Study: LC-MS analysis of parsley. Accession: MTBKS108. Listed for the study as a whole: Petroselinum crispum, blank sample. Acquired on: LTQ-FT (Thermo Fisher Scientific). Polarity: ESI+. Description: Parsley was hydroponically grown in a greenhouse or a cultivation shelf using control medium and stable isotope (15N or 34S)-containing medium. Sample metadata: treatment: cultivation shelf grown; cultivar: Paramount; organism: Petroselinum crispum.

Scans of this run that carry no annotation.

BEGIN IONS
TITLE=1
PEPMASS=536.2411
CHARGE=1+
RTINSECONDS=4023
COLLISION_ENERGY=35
389.319 999
407.186 93
461.285 76
518.393 20
END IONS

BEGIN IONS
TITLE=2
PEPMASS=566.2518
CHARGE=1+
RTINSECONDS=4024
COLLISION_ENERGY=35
177.004 922
178.026 475
248.212 443
249.132 295
288.255 243
306.227 623
317.264 676
318.331 999
324.107 502
401.341 295
419.324 390
522.206 388
547.645 380
548.431 934
END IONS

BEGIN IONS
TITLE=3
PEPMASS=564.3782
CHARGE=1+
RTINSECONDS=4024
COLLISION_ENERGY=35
177.014 734
246.246 80
248.174 534
271.243 195
274.272 82
288.228 224
300.309 300
317.327 999
318.322 213
388.442 223
424.331 114
425.383 100
433.146 81
481.507 78
END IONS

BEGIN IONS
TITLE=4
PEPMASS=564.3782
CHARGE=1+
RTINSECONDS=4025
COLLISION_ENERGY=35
177.038 791
248.177 505
288.298 233
300.319 215
317.326 999
318.320 62
388.417 246
411.422 47
424.346 144
425.255 91
481.531 107
489.429 59
493.432 49
546.552 89
END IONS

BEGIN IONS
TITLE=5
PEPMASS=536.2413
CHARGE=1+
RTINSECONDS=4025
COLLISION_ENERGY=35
389.325 999
407.208 94
461.276 68
518.360 29
END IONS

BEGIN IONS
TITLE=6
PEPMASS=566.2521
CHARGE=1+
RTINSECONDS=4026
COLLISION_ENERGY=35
177.055 727
178.000 338
248.168 307
249.127 289
271.054 302
306.023 528
317.341 479
318.351 654
324.134 490
404.252 237
419.424 300
522.487 256
547.542 220
548.331 999
END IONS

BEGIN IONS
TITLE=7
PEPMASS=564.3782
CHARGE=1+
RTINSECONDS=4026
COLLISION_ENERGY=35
177.067 823
178.018 79
246.114 75
248.220 447
249.176 97
271.097 287
288.192 195
317.335 999
388.445 258
389.452 78
424.358 122
425.495 77
433.323 138
481.710 66
END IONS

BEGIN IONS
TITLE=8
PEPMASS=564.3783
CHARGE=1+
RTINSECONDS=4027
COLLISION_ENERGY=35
176.981 727
246.197 78
248.174 454
288.246 232
300.288 268
317.336 999
388.410 227
417.205 79
424.299 101
425.441 79
435.347 102
481.501 80
489.292 70
546.310 126
END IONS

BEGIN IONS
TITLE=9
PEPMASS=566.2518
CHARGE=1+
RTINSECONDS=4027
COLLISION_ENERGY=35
177.056 612
178.079 248
271.076 415
288.300 164
306.036 639
316.263 176
318.354 616
324.099 396
401.351 258
404.369 264
419.374 426
522.287 246
547.634 295
548.370 999
END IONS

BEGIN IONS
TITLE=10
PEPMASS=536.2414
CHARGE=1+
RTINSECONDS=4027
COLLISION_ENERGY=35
179.090 21
389.284 999
407.129 84
461.269 76
518.346 30
END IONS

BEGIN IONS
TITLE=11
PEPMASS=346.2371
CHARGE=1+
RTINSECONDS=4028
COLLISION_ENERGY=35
115.980 999
327.363 35
328.174 75
END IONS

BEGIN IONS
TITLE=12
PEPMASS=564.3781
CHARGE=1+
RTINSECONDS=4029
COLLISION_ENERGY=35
177.015 799
248.193 499
300.303 227
305.190 62
316.273 97
317.336 999
388.451 214
403.417 61
411.455 63
424.428 147
435.267 211
481.534 110
489.306 176
546.531 167
END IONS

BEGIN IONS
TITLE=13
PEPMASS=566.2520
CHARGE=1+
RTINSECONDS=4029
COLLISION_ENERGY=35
177.039 800
248.147 344
249.262 278
271.201 274
306.042 999
317.319 366
318.333 530
324.071 753
401.309 410
404.329 329
419.304 462
473.415 299
547.850 599
548.514 977
END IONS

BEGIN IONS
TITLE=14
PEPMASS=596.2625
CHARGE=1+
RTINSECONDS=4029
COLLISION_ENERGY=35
435.295 48
564.264 999
577.394 24
578.389 40
END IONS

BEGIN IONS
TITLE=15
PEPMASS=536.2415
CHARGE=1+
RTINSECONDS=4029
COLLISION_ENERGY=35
361.309 22
389.299 999
407.186 86
461.335 71
517.476 20
518.387 39
END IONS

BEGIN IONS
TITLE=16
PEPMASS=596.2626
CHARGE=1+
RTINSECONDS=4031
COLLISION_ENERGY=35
435.349 47
449.212 21
564.332 999
578.321 33
END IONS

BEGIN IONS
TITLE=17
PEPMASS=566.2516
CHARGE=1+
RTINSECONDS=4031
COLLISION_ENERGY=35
176.982 252
248.172 106
271.160 168
272.127 123
306.118 593
316.236 153
317.283 141
324.035 389
401.260 206
404.345 221
419.191 326
437.402 109
473.371 116
548.188 999
END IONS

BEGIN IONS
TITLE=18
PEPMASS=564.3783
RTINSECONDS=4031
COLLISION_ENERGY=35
177.046 906
248.198 538
257.237 119
288.327 217
300.244 261
316.271 276
317.325 999
388.463 219
412.325 230
417.309 173
424.358 120
435.371 436
489.293 371
546.241 338
END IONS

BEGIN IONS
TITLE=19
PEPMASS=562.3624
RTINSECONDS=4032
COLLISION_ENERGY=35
177.010 999
248.192 294
272.227 184
286.331 155
298.332 117
314.381 82
315.345 823
317.372 106
386.452 183
411.370 739
479.508 142
487.440 87
533.360 52
544.459 224
END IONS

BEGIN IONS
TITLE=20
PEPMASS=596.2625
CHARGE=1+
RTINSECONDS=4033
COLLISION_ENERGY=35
435.281 33
564.230 999
578.355 26
END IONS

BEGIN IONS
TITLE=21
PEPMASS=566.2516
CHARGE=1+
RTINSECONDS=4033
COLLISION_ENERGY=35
176.958 261
270.988 146
273.177 118
306.109 584
318.312 172
324.095 457
401.286 195
404.383 221
419.338 367
436.277 113
437.274 128
473.378 176
547.681 210
548.380 999
END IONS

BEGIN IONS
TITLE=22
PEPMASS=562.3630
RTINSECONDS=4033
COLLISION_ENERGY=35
176.981 999
248.198 341
272.313 181
298.370 116
315.340 764
317.390 134
369.457 68
411.260 597
422.333 75
479.475 122
487.236 82
534.664 62
544.574 174
553.216 47
END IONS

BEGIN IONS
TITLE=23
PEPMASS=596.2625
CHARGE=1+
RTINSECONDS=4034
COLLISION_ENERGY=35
435.278 42
449.343 23
564.250 999
565.317 280
578.430 31
579.295 20
END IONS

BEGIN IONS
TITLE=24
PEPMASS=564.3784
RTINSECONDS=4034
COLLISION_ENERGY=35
177.021 999
178.109 249
248.210 523
257.184 229
300.333 156
315.289 173
316.339 332
386.286 173
411.268 251
412.357 331
417.297 266
435.237 760
489.421 545
546.452 410
END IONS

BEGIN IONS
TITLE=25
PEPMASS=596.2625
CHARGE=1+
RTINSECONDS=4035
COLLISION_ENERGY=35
435.341 35
564.260 999
578.363 21
END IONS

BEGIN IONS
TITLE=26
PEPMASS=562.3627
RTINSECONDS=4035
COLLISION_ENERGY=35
177.003 999
248.138 340
272.200 197
286.276 89
298.303 172
315.326 791
369.375 66
386.469 191
411.388 623
422.351 57
437.372 66
479.315 139
487.355 89
544.478 163
END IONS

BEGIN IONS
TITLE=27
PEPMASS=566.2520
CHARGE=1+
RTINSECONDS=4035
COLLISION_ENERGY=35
177.016 174
271.207 264
272.145 179
306.069 602
318.266 156
324.150 513
401.236 334
404.367 191
419.332 436
436.313 168
473.420 197
491.297 158
547.778 472
548.384 999
END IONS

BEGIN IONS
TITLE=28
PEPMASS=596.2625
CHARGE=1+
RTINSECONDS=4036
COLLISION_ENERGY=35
435.254 26
564.244 999
565.339 300
578.323 34
579.346 26
END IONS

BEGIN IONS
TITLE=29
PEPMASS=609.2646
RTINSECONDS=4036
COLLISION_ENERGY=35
304.049 83
315.346 109
350.950 103
419.144 145
536.879 78
548.639 110
555.081 85
564.461 74
572.367 120
573.317 128
579.447 81
590.324 460
591.377 999
600.895 82
END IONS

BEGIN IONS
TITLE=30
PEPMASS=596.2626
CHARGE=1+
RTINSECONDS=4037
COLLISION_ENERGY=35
435.257 34
564.279 999
578.393 33
END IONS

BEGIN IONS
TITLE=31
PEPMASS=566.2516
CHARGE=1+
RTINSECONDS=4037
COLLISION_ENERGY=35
271.102 181
273.179 120
275.218 113
306.061 349
316.380 128
324.111 283
401.300 247
404.286 141
419.377 200
436.282 154
437.232 115
473.262 141
547.368 141
548.413 999
END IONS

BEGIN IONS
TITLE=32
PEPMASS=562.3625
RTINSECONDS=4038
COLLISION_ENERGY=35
176.979 999
248.206 475
272.240 217
286.273 126
298.343 130
303.297 83
314.741 182
317.352 173
411.430 849
437.350 80
479.398 155
487.291 127
534.527 80
544.396 190
END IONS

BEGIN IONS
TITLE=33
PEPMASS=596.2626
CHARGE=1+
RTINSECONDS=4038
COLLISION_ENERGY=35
435.249 30
564.270 999
565.345 317
578.381 34
579.373 24
END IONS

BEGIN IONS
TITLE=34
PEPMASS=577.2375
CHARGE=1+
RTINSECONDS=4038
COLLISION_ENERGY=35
177.120 35
401.235 290
402.235 192
403.344 338
407.314 82
425.294 75
430.386 60
448.216 86
523.379 87
531.367 46
541.383 186
542.337 61
559.322 999
560.413 84
END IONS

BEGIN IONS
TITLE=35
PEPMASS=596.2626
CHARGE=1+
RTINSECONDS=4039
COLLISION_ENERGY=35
435.366 35
564.263 999
578.428 28
END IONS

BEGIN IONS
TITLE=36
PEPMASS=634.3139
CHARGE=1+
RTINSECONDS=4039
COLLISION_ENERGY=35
209.022 124
235.118 35
274.226 31
313.192 58
317.261 28
358.737 86
359.346 730
385.384 111
402.214 195
413.284 33
488.443 120
505.296 999
559.423 138
616.511 41
END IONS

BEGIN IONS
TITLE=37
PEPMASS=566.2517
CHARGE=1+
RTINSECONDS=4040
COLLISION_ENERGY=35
177.053 139
271.161 112
305.987 420
316.385 114
324.090 373
401.329 227
404.228 155
418.860 123
419.495 257
436.298 136
473.418 144
490.333 141
547.610 156
548.324 999
END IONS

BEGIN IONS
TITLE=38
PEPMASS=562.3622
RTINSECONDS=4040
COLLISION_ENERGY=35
176.999 949
248.132 407
286.324 109
298.305 160
315.299 999
317.341 155
386.389 144
411.332 535
479.372 111
487.146 138
491.456 81
502.386 65
544.350 221
545.476 70
END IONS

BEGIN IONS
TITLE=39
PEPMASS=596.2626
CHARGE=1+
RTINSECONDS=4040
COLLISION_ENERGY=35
435.253 33
449.299 24
564.250 999
565.286 263
578.440 42
END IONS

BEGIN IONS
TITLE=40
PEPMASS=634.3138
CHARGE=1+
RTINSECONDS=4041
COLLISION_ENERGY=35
209.070 145
235.110 40
274.190 61
303.306 31
313.249 51
359.229 965
385.370 106
402.282 223
413.237 41
437.331 33
488.318 131
505.272 999
559.307 152
616.471 40
END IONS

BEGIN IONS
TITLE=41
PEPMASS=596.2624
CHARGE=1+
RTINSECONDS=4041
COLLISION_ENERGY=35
435.221 36
564.232 999
578.453 24
END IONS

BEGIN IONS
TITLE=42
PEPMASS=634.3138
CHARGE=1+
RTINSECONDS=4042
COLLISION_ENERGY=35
195.098 27
209.142 96
274.206 52
313.153 54
359.222 690
360.367 167
385.311 100
402.184 175
403.227 32
488.363 104
505.300 999
506.300 194
559.325 87
617.287 30
END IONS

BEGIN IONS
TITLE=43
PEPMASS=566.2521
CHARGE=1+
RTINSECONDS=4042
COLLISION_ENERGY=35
176.987 77
271.198 129
272.168 100
306.070 378
324.139 219
401.280 186
404.281 130
418.817 109
419.422 200
436.356 91
437.341 108
473.372 118
491.236 80
548.269 999
END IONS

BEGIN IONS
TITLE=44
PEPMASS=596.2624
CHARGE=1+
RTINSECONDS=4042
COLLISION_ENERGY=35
435.386 23
449.349 27
564.270 999
565.303 317
578.463 48
579.379 30
END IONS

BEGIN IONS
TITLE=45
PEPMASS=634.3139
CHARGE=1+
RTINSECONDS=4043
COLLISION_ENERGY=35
209.111 110
274.041 38
313.099 43
359.250 746
385.328 117
401.749 24
402.367 176
413.267 49
437.206 24
488.421 114
505.263 999
559.424 119
616.620 32
617.561 26
END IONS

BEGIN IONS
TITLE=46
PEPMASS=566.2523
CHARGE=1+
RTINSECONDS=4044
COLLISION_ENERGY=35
176.954 108
179.099 80
271.127 106
272.120 112
306.171 390
324.143 310
401.300 228
404.236 134
419.341 267
436.414 92
437.408 135
473.313 133
490.229 107
548.281 999
END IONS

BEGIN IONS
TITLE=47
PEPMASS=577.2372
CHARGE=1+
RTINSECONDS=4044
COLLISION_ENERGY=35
401.229 299
402.339 235
403.340 305
407.249 54
425.175 65
430.318 78
441.357 41
448.348 49
523.297 80
531.378 62
541.394 212
542.413 74
559.332 999
560.236 54
END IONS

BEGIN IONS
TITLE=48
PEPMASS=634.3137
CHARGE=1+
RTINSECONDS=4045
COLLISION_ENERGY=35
209.102 146
235.113 44
274.120 38
291.143 30
303.074 34
313.115 49
327.334 31
359.212 771
385.337 90
402.260 206
487.502 34
488.335 104
505.273 999
559.447 77
END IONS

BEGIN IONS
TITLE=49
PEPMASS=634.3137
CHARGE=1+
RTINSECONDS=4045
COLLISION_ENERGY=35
209.065 105
274.186 43
313.158 46
359.218 676
360.291 138
385.209 59
402.228 163
403.405 36
488.333 102
489.430 32
505.265 999
506.297 188
559.457 73
560.472 36
END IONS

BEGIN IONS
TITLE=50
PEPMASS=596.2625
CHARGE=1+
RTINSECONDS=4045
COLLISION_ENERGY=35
435.295 39
564.241 999
578.422 49
END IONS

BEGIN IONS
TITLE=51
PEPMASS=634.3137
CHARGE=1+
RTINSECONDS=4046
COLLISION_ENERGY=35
209.035 97
210.093 60
274.078 57
359.223 361
360.289 633
361.216 183
386.350 106
402.322 108
403.232 210
489.290 139
505.474 366
506.298 999
507.297 231
560.418 114
END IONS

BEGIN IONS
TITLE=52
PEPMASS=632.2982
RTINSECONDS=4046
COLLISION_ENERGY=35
204.139 87
295.162 695
299.095 146
307.202 90
333.238 114
356.213 421
357.286 137
382.282 999
384.462 170
400.270 268
417.311 101
485.278 862
503.215 307
557.359 180
END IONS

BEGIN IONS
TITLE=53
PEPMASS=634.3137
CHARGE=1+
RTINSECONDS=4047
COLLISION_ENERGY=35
209.069 160
223.035 34
274.177 46
303.268 31
313.131 39
359.292 889
385.222 130
402.310 214
413.329 28
437.189 35
488.358 132
505.282 999
559.404 115
616.558 31
END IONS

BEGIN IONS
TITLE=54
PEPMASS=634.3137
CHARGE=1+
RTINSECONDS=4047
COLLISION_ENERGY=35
209.041 105
274.095 50
313.146 44
359.268 688
360.349 118
385.378 63
402.204 158
403.275 39
488.220 107
489.384 31
505.240 999
506.371 201
559.327 99
560.429 34
END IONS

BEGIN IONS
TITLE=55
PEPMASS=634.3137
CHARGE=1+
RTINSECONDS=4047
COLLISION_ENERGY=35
209.073 114
359.260 352
360.289 603
361.224 151
386.310 97
402.287 74
403.223 198
404.374 49
489.305 130
505.346 264
506.336 999
507.329 236
559.776 62
560.441 84
END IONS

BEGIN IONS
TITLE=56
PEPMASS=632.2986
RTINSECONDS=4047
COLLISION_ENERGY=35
204.151 100
295.182 759
299.159 127
349.258 119
356.319 472
357.323 212
382.313 999
384.353 246
400.264 309
417.308 156
485.247 859
503.279 367
557.396 214
614.353 94
END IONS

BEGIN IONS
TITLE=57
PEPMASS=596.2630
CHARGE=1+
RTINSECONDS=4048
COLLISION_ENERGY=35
291.156 20
435.384 38
467.372 20
489.375 24
521.254 33
564.236 999
577.565 22
578.419 51
END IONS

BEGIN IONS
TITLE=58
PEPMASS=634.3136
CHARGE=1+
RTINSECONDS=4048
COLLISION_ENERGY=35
209.023 123
223.150 30
274.164 59
291.140 33
301.128 31
313.077 44
359.274 894
385.341 75
402.191 218
413.290 56
488.317 139
505.249 999
559.438 108
616.376 41
END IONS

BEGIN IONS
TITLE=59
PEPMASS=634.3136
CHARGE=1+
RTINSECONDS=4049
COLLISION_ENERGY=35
209.098 98
274.095 53
313.112 43
359.198 630
360.378 114
385.261 89
402.201 171
413.381 44
437.207 27
488.412 74
505.275 999
506.291 208
559.371 66
616.365 33
END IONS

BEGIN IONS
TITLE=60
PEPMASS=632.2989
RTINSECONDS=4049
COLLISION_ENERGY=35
204.058 110
295.085 606
299.191 134
307.161 126
333.260 131
356.272 319
357.206 129
382.315 999
384.428 152
400.270 277
417.288 100
485.313 806
503.291 319
557.314 140
END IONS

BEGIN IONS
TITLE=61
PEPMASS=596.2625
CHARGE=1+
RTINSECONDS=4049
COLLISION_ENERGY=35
435.320 34
449.353 32
489.243 21
521.326 75
552.353 22
560.445 22
564.259 999
577.903 90
578.576 81
END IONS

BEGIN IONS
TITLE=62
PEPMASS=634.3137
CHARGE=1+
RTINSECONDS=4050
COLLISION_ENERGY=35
209.096 133
235.102 31
249.195 25
274.131 42
303.227 41
313.165 49
359.296 831
385.416 89
402.199 231
413.305 25
488.372 126
505.245 999
559.460 91
616.563 35
END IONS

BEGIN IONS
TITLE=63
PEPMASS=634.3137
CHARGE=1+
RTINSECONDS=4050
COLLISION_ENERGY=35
209.107 85
274.200 41
313.167 42
359.221 720
360.297 130
385.273 71
402.258 197
403.229 34
413.267 30
488.401 81
505.276 999
506.367 202
559.345 101
617.498 29
END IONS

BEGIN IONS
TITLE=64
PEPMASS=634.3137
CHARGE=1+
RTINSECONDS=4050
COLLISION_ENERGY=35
209.058 83
210.176 53
359.213 280
360.265 521
361.346 169
386.362 68
402.238 74
403.310 159
414.275 45
489.378 76
505.412 243
506.332 999
507.404 193
560.388 118
END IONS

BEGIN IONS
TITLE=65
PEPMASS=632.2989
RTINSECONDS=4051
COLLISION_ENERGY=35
295.185 541
299.023 129
300.270 87
307.144 103
333.245 102
356.242 429
357.340 172
382.284 999
384.419 183
400.295 226
417.197 93
485.246 748
503.300 309
557.374 219
END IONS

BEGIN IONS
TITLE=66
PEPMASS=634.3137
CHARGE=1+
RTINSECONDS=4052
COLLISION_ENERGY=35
207.075 32
209.024 148
235.149 40
274.050 46
313.233 49
359.270 915
385.436 61
402.210 216
413.425 44
437.327 33
488.312 157
505.335 999
559.428 100
616.403 38
END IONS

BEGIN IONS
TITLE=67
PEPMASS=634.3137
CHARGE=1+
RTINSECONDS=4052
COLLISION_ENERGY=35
209.143 110
274.099 46
313.212 36
359.206 671
360.223 161
385.357 83
402.297 170
403.368 36
413.281 43
488.402 118
505.278 999
506.265 177
559.459 88
560.536 35
END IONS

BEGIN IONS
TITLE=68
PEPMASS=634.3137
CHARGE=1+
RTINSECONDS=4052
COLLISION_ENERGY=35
209.089 83
359.258 350
360.286 563
361.245 135
385.297 48
386.346 72
402.320 86
403.272 132
404.295 48
489.332 107
505.474 253
506.314 999
507.348 227
560.358 85
END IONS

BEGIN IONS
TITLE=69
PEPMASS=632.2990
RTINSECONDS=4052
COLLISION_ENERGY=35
204.075 145
295.134 667
299.130 150
307.173 123
356.230 428
357.320 179
373.233 94
382.320 999
384.419 215
400.250 330
417.284 112
485.352 759
503.276 287
557.284 208
END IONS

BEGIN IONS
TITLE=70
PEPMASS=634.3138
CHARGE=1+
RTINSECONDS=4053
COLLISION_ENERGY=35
209.110 127
235.090 34
274.187 34
301.116 27
313.183 41
359.230 840
385.398 93
402.225 233
413.298 59
488.418 113
505.276 999
558.932 31
559.559 105
616.484 30
END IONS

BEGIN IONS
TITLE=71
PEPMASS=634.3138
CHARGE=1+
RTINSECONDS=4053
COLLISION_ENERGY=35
209.006 130
235.144 36
274.177 45
303.318 31
313.223 48
359.227 685
360.232 138
385.202 101
402.248 241
413.283 31
488.333 104
505.281 999
506.280 204
559.353 83
END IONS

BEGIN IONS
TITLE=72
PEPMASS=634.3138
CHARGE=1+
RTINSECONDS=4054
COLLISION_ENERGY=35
209.010 108
210.155 55
359.254 349
360.268 592
361.292 170
385.373 50
386.355 59
402.295 78
403.273 162
489.315 100
505.490 326
506.305 999
507.354 258
560.361 106
END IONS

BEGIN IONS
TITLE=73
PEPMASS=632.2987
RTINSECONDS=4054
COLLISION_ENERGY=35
204.035 84
295.179 612
299.047 124
333.191 103
356.222 318
357.358 178
382.295 999
384.353 219
400.293 282
417.320 123
485.301 816
503.242 328
557.352 168
614.531 82
END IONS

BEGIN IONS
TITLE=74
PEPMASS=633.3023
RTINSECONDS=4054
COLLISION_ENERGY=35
203.989 133
295.119 716
307.157 176
356.273 504
357.231 290
382.342 999
383.291 340
384.376 244
400.279 294
485.211 932
486.302 282
503.271 387
504.356 176
557.403 219
END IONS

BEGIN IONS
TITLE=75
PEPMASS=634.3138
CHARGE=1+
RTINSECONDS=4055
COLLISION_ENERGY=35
209.068 129
235.155 29
274.124 51
303.233 35
313.081 39
327.232 39
359.255 852
385.238 125
402.271 257
413.368 32
488.400 136
505.266 999
559.472 124
616.524 31
END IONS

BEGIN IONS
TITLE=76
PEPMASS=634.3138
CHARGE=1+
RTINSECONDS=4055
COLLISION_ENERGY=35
209.076 102
235.166 28
274.112 46
313.263 31
359.231 723
360.245 135
385.224 87
402.243 211
403.258 46
488.345 96
505.281 999
506.351 199
559.319 65
560.432 31
END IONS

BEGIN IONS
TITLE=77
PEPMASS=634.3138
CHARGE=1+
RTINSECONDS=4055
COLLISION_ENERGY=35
209.067 90
210.171 59
274.183 59
359.259 349
360.302 695
361.378 180
386.365 93
402.398 86
403.311 200
489.393 136
505.443 320
506.319 999
507.352 279
560.402 95
END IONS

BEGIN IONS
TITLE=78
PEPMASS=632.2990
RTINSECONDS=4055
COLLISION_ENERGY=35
204.118 113
295.123 699
299.075 171
307.081 109
349.285 102
356.268 455
357.211 183
382.296 999
384.436 242
400.251 345
417.192 115
485.342 935
503.388 319
557.317 234
END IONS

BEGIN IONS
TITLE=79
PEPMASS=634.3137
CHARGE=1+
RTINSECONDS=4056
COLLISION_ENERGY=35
209.040 133
222.984 32
235.057 28
263.184 35
274.213 47
313.232 42
359.244 811
385.342 113
402.200 219
413.377 41
488.386 112
505.359 999
559.368 119
616.537 29
END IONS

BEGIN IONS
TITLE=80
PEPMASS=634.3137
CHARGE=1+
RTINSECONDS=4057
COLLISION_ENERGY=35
208.966 88
210.161 57
359.242 338
360.231 608
361.267 137
386.324 69
402.269 58
403.262 151
489.362 80
490.363 42
505.247 230
506.318 999
507.292 223
560.386 81
END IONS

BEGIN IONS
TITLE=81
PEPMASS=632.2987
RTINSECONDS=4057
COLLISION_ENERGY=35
204.124 118
295.126 685
299.088 159
307.105 126
333.205 92
356.304 421
357.288 180
382.310 999
384.440 172
400.307 310
417.318 114
485.338 802
503.250 357
557.441 189
END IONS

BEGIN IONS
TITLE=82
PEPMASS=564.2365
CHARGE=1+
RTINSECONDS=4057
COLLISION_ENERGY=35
445.296 72
489.357 30
502.386 41
520.371 999
END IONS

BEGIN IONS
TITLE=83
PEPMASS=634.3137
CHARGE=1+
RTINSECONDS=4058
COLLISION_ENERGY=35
207.113 31
209.001 129
274.099 51
313.241 50
327.308 31
359.234 820
385.421 109
402.362 206
413.326 49
437.274 30
488.410 127
505.340 999
559.393 112
616.493 34
END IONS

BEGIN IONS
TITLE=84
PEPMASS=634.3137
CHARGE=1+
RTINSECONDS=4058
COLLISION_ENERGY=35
209.132 108
274.103 57
313.157 59
359.264 704
360.273 145
385.432 78
402.257 188
403.358 35
488.309 100
489.353 31
505.319 999
506.292 212
559.383 108
616.551 32
END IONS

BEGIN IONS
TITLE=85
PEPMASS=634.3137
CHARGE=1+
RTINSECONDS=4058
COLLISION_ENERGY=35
209.132 73
210.071 47
359.165 253
360.234 541
361.302 132
386.249 65
402.204 48
403.261 155
489.325 118
505.317 206
506.311 999
507.306 260
560.391 81
617.468 48
END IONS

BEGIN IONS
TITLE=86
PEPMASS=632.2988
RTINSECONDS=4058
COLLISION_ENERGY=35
204.081 131
295.135 702
299.143 105
307.106 128
356.288 383
357.383 215
373.280 109
382.291 999
384.347 172
400.308 293
417.304 105
485.263 822
503.392 314
557.390 179
END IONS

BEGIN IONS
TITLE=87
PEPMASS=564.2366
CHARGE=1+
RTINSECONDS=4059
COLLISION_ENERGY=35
445.293 68
489.138 27
502.459 44
520.378 999
END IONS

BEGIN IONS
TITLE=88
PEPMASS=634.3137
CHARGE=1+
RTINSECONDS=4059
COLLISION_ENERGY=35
209.145 111
274.060 33
303.283 34
313.167 49
327.246 36
359.237 789
385.160 128
402.216 204
413.337 45
437.301 42
488.389 136
505.286 999
559.293 115
616.456 38
END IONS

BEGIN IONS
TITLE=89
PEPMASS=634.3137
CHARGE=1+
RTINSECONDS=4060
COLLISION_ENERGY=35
209.129 127
274.148 35
313.213 51
359.241 740
360.223 160
385.346 86
402.251 189
403.217 32
437.369 33
488.303 95
489.384 38
505.317 999
506.291 230
559.376 98
END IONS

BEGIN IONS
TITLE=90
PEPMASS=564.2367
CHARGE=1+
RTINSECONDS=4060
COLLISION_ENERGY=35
350.155 22
417.300 25
445.377 77
502.358 52
520.370 999
END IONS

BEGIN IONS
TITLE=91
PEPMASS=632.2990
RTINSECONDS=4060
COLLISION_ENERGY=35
204.147 92
295.192 569
299.180 122
307.143 96
333.131 85
356.251 415
357.209 169
382.314 999
384.301 208
400.345 235
485.241 783
503.236 324
557.327 205
614.372 84
END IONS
